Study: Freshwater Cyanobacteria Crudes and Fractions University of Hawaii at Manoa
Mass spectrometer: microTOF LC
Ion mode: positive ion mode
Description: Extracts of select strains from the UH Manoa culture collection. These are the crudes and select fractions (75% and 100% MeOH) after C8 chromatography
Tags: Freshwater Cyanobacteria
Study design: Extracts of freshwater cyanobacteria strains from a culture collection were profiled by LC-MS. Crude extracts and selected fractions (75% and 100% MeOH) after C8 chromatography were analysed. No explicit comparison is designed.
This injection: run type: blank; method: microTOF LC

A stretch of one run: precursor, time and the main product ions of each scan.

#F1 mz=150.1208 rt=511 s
(120.0760, 17.99)
(134.0891, 37.57)
(135.0980, 100.00)
(136.0982, 11.46)
(150.1201, 46.85)

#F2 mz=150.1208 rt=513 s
(120.0744, 15.62)
(121.0839, 4.50)
(133.0787, 3.04)
(134.0895, 50.83)
(135.0971, 100.00)
(136.0982, 10.25)
(150.1213, 60.79)

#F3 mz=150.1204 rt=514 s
(120.0739, 14.40)
(121.0772, 4.12)
(134.0898, 64.16)
(135.0971, 100.00)
(136.1010, 7.34)
(150.1206, 52.29)

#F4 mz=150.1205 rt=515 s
(106.0583, 4.88)
(120.0725, 19.75)
(121.0818, 3.27)
(134.0891, 54.69)
(135.0980, 100.00)
(136.1013, 14.20)
(150.1208, 73.54)

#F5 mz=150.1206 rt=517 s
(120.0749, 36.18)
(132.0659, 3.92)
(134.0891, 67.48)
(135.0975, 100.00)
(136.0989, 11.03)
(150.1198, 62.35)

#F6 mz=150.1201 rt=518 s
(106.0616, 3.70)
(119.0702, 3.11)
(120.0751, 15.03)
(134.0898, 59.42)
(135.0975, 100.00)
(136.1002, 6.65)
(150.1201, 70.61)

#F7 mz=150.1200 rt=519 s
(93.0655, 5.56)
(107.0661, 3.45)
(120.0748, 16.92)
(134.0896, 50.49)
(135.0974, 100.00)
(136.1012, 16.14)
(150.1214, 59.08)

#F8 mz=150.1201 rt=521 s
(93.0628, 3.62)
(106.0589, 4.38)
(119.0633, 3.04)
(120.0757, 11.21)
(134.0896, 51.22)
(135.0976, 100.00)
(136.1004, 10.69)
(148.1023, 3.97)
(150.1203, 55.57)

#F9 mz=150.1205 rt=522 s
(120.0760, 24.44)
(134.0906, 51.27)
(135.0976, 100.00)
(136.0981, 12.01)
(150.1202, 73.10)

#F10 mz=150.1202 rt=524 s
(93.0625, 3.23)
(107.0706, 3.66)
(120.0733, 15.95)
(121.0790, 3.71)
(134.0896, 64.94)
(135.0975, 100.00)
(136.1018, 7.42)
(150.1204, 66.16)

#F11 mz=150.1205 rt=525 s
(107.0659, 3.33)
(120.0750, 20.64)
(121.0818, 4.91)
(134.0900, 57.52)
(135.0976, 100.00)
(136.1013, 10.60)
(148.1005, 4.46)
(150.1206, 82.08)

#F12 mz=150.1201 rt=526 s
(120.0745, 21.19)
(121.0841, 4.90)
(134.0905, 51.46)
(135.0980, 100.00)
(136.1027, 13.02)
(150.1216, 74.12)

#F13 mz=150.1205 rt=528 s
(106.0589, 3.70)
(120.0787, 7.74)
(121.0785, 3.12)
(134.0904, 35.60)
(135.0976, 100.00)
(136.1004, 12.95)
(150.1203, 62.84)

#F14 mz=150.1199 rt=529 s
(106.0607, 4.03)
(107.0680, 5.17)
(120.0762, 26.98)
(121.0834, 5.74)
(134.0892, 59.52)
(135.0979, 100.00)
(136.0991, 17.47)
(150.1205, 70.95)

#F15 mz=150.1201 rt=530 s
(119.0688, 4.53)
(120.0754, 25.05)
(134.0908, 52.73)
(135.0976, 100.00)
(136.1022, 10.13)
(150.1202, 57.62)

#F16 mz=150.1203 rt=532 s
(120.0756, 17.55)
(134.0881, 63.18)
(135.0971, 100.00)
(136.0987, 10.45)
(150.1205, 53.76)

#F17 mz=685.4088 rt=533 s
(104.9899, 0.59)
(150.1226, 0.57)
(159.1100, 0.61)
(184.8735, 0.57)
(186.8898, 0.61)
(186.9845, 0.82)
(297.7071, 0.92)
(324.8386, 0.59)
(347.7829, 0.54)
(371.1540, 0.68)
(386.8893, 0.52)
(389.1369, 0.52)
(497.2472, 0.57)
(519.2375, 3.44)
(520.2440, 0.61)
(552.2925, 0.59)
(608.3769, 0.57)
(621.4445, 0.59)
(623.2733, 0.68)
(625.5352, 0.52)
(640.3854, 0.57)
(651.4939, 0.80)
(657.5005, 0.94)
(683.4423, 0.80)
(683.7252, 0.54)
(685.4089, 100.00)

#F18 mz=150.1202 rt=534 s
(94.0690, 3.67)
(120.0749, 20.19)
(121.0817, 7.97)
(134.0902, 53.86)
(135.0974, 100.00)
(136.0992, 10.19)
(137.1016, 4.06)
(150.1200, 63.57)

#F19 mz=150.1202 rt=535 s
(91.0482, 4.68)
(120.0768, 22.62)
(121.0816, 3.93)
(134.0897, 50.24)
(135.0977, 100.00)
(136.1004, 14.31)
(150.1203, 67.77)

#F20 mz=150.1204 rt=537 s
(107.0706, 3.04)
(120.0761, 17.98)
(134.0890, 51.95)
(135.0966, 100.00)
(136.1003, 10.66)
(150.1208, 56.74)

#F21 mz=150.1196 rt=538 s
(120.0751, 22.67)
(121.0796, 4.05)
(134.0899, 64.16)
(135.0976, 100.00)
(136.0993, 13.35)
(150.1201, 56.10)

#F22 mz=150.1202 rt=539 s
(106.0571, 5.73)
(120.0748, 8.72)
(134.0896, 68.75)
(135.0977, 100.00)
(136.0994, 11.41)
(150.1199, 70.02)

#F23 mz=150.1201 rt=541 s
(120.0757, 16.13)
(121.0802, 4.22)
(134.0900, 49.90)
(135.0976, 100.00)
(136.1029, 9.12)
(150.1201, 50.88)

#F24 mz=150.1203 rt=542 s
(107.0678, 3.38)
(120.0740, 11.94)
(134.0889, 35.03)
(135.0973, 100.00)
(136.1014, 7.32)
(150.1194, 48.27)

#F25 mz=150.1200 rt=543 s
(120.0758, 20.39)
(121.0773, 5.85)
(134.0901, 59.18)
(135.0974, 100.00)
(136.1011, 6.67)
(150.1196, 49.12)

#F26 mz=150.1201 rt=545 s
(106.0589, 6.70)
(120.0762, 12.23)
(121.0805, 3.60)
(134.0905, 73.78)
(135.0981, 100.00)
(136.1022, 17.74)
(150.1206, 70.41)

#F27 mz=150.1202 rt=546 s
(120.0731, 29.17)
(121.0811, 6.18)
(122.0888, 3.79)
(134.0883, 54.10)
(135.0972, 100.00)
(136.0999, 14.81)
(150.1209, 78.71)

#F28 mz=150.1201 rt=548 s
(107.0874, 3.46)
(120.0745, 32.23)
(121.0834, 7.48)
(134.0893, 68.26)
(135.0979, 100.00)
(136.0982, 15.36)
(150.1209, 58.74)

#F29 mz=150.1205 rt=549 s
(106.0572, 8.08)
(120.0764, 19.52)
(121.0818, 3.87)
(122.0887, 5.07)
(134.0892, 91.31)
(135.0985, 100.00)
(136.1023, 13.33)
(150.1203, 65.97)

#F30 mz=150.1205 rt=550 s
(91.0520, 3.12)
(107.0640, 5.04)
(115.0497, 3.58)
(119.0660, 3.03)
(120.0750, 24.50)
(133.0861, 3.12)
(134.0905, 51.56)
(135.0978, 100.00)
(136.1008, 4.77)
(150.1194, 54.39)
